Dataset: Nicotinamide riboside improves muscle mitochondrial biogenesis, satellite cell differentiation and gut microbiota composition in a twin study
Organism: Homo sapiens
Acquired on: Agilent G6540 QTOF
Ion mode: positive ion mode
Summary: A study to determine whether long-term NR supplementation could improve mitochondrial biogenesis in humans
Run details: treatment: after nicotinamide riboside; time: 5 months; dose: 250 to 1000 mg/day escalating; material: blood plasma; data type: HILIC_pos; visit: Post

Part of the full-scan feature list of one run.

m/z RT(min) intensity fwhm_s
131.049 4.24 1.8e3 4
213.196 4.24 7.4e2 3
176.139 4.24 6.7e2 6
103.053 4.24 6.1e2 6
266.106 4.24 5.1e2 10
128.079 4.24 4.2e2 4
246.109 4.25 1.3e3 4
258.108 4.25 1.0e3 5
828.535 4.25 7.8e2 4
312.228 4.25 5.2e2 4
496.338 4.25 4.7e2 10
185.164 4.25 4.1e2 5
350.113 4.25 4.1e2 6
408.330 4.25 3.9e2 6
244.192 4.26 1.1e3 18
199.131 4.26 6.0e2 5
181.135 4.26 4.2e2 8
537.535 4.27 1.0e3 32
978.629 4.27 9.6e2 3
312.325 4.27 7.8e2 33
103.055 4.27 7.6e2 5
128.070 4.27 7.1e2 9
171.147 4.27 5.2e2 9
155.118 4.27 5.0e2 37
100.111 4.27 4.4e2 4
262.253 4.27 4.4e2 10
227.174 4.28 1.3e3 17
299.138 4.28 4.7e2 5
202.181 4.28 4.6e2 4
408.182 4.29 6.5e2 2
211.148 4.29 4.2e2 4
325.200 4.29 4.0e2 24
114.056 4.30 1.5e3 17
384.347 4.30 1.2e3 20
312.157 4.30 1.0e3 7
363.310 4.30 7.6e2 4
469.434 4.30 6.3e2 7
364.142 4.30 6.0e2 6
557.449 4.30 4.0e2 7
64.016 4.31 1.4e3 14
538.536 4.31 4.5e2 19
337.143 4.32 2.1e3 6
202.118 4.32 1.5e3 7
394.165 4.32 1.2e3 4
794.549 4.32 9.4e2 5
243.135 4.32 6.7e2 15
495.238 4.32 5.0e2 4
290.104 4.32 4.6e2 4
565.564 4.33 5.7e2 12
322.284 4.33 5.4e2 21
202.120 4.34 1.2e3 5
115.055 4.34 9.0e2 4
281.113 4.34 8.7e2 3
497.424 4.34 6.5e2 15
430.162 4.34 5.8e2 4
199.179 4.34 4.7e2 9
409.187 4.35 1.4e3 3
143.073 4.35 1.2e3 4
130.065 4.35 1.2e3 3
249.134 4.35 7.9e2 3
432.120 4.35 6.6e2 4
295.212 4.35 6.4e2 5
199.131 4.35 5.6e2 15
446.135 4.35 4.9e2 10
309.225 4.35 4.5e2 2
300.202 4.35 4.1e2 6
132.081 4.36 2.1e3 3
118.065 4.36 1.5e3 4
142.064 4.36 1.1e3 3
359.126 4.36 9.9e2 20
227.079 4.36 9.5e2 3
265.035 4.36 9.4e2 4
375.098 4.36 9.1e2 13
170.060 4.36 8.4e2 4
409.116 4.36 8.0e2 3
117.057 4.36 7.9e2 4
133.083 4.36 7.2e2 3
147.062 4.36 6.9e2 4
222.107 4.36 6.4e2 6
226.189 4.36 6.0e2 6
196.024 4.36 5.7e2 8
473.137 4.36 4.9e2 7
541.233 4.36 4.8e2 2
115.086 4.37 1.7e3 4
249.062 4.37 1.5e3 4
256.176 4.37 5.6e2 29
145.077 4.37 4.8e2 10
157.075 4.37 4.5e2 4
285.298 4.38 6.0e2 15
351.332 4.38 4.8e2 13
126.110 4.38 4.6e2 9
181.170 4.38 4.4e2 6
358.090 4.38 4.0e2 7
359.123 4.39 8.9e2 13
89.060 4.39 7.6e2 11
541.451 4.39 6.8e2 7
351.326 4.39 5.1e2 6
227.172 4.40 9.1e2 5
391.343 4.40 5.2e2 10
139.050 4.40 4.3e2 13
220.063 4.41 8.6e2 3
336.314 4.41 7.7e2 13
109.076 4.41 6.1e2 19
130.159 4.42 2.4e3 27
527.430 4.42 6.9e2 5
188.132 4.42 6.8e2 4
469.392 4.42 5.6e2 10
354.338 4.42 4.4e2 26
145.105 4.43 2.0e3 5
299.139 4.44 8.3e2 4
380.256 4.44 4.7e2 4
430.166 4.45 5.2e2 12
557.445 4.45 4.8e2 13
309.226 4.45 4.4e2 13
198.159 4.45 4.2e2 6
151.096 4.46 2.3e3 35
226.160 4.46 1.2e3 10
382.380 4.46 8.0e2 8
170.130 4.46 6.3e2 6
322.288 4.46 5.8e2 4
175.108 4.46 5.6e2 17
157.170 4.46 5.1e2 9
276.195 4.47 7.9e2 9
513.417 4.47 7.0e2 18
239.151 4.48 1.2e3 9
122.053 4.48 8.0e2 6
378.324 4.48 6.0e2 20
256.173 4.48 4.1e2 4
347.313 4.48 4.0e2 10
333.299 4.49 7.4e2 20
707.490 4.49 7.0e2 20
181.133 4.49 5.1e2 9
386.124 4.49 4.6e2 11
372.276 4.49 4.2e2 7
383.386 4.49 4.2e2 6
282.277 4.49 4.1e2 6
263.140 4.50 8.3e2 2
102.091 4.50 6.1e2 4
209.138 4.50 4.6e2 9
160.098 4.51 7.9e2 2
272.234 4.51 7.6e2 4
158.154 4.51 4.7e2 23
202.117 4.52 1.1e3 6
395.356 4.52 8.6e2 20
157.133 4.52 6.0e2 39
114.091 4.52 4.1e2 4
565.569 4.53 6.4e2 6
171.149 4.53 5.8e2 12
243.135 4.53 5.8e2 12
196.127 4.53 5.2e2 11
385.351 4.53 4.1e2 15
394.167 4.54 8.0e2 8
156.113 4.54 6.6e2 28
59.060 4.54 5.7e2 21
337.143 4.55 1.7e3 6
794.550 4.55 1.0e3 4
644.402 4.55 7.5e2 2
469.435 4.55 7.5e2 5
188.071 4.55 5.0e2 7
160.037 4.55 4.2e2 2
522.380 4.55 4.0e2 2
128.082 4.55 4.0e2 18
103.955 4.56 1.9e3 48
428.338 4.56 7.2e2 13
285.299 4.56 5.0e2 10
312.154 4.56 3.9e2 5
391.284 4.57 1.4e3 29
439.382 4.57 1.1e3 16
203.063 4.57 3.9e2 8
195.123 4.58 2.4e3 42
469.392 4.58 5.8e2 7
312.323 4.58 4.7e2 6
237.169 4.59 8.1e2 8
295.212 4.59 6.0e2 7
428.383 4.59 5.9e2 21
197.129 4.59 5.4e2 9
256.175 4.59 5.2e2 3
272.231 4.59 4.7e2 5
378.329 4.59 4.4e2 7
381.344 4.59 4.4e2 5
237.234 4.59 4.3e2 4
145.985 4.60 5.5e2 20
585.475 4.60 4.4e2 13
224.129 4.61 1.5e3 11
193.142 4.61 8.3e2 35
130.050 4.61 7.2e2 4
262.252 4.61 5.5e2 4
422.349 4.61 4.4e2 6
241.154 4.62 8.6e2 9
392.288 4.62 6.2e2 27
90.935 4.62 4.3e2 5
127.086 4.62 4.1e2 7
354.341 4.62 4.0e2 5
142.097 4.63 9.7e2 5
80.947 4.63 8.0e2 14
358.091 4.63 5.7e2 12
266.223 4.63 5.5e2 7
154.084 4.63 4.8e2 7
158.068 4.64 1.9e3 13
180.049 4.64 9.5e2 10
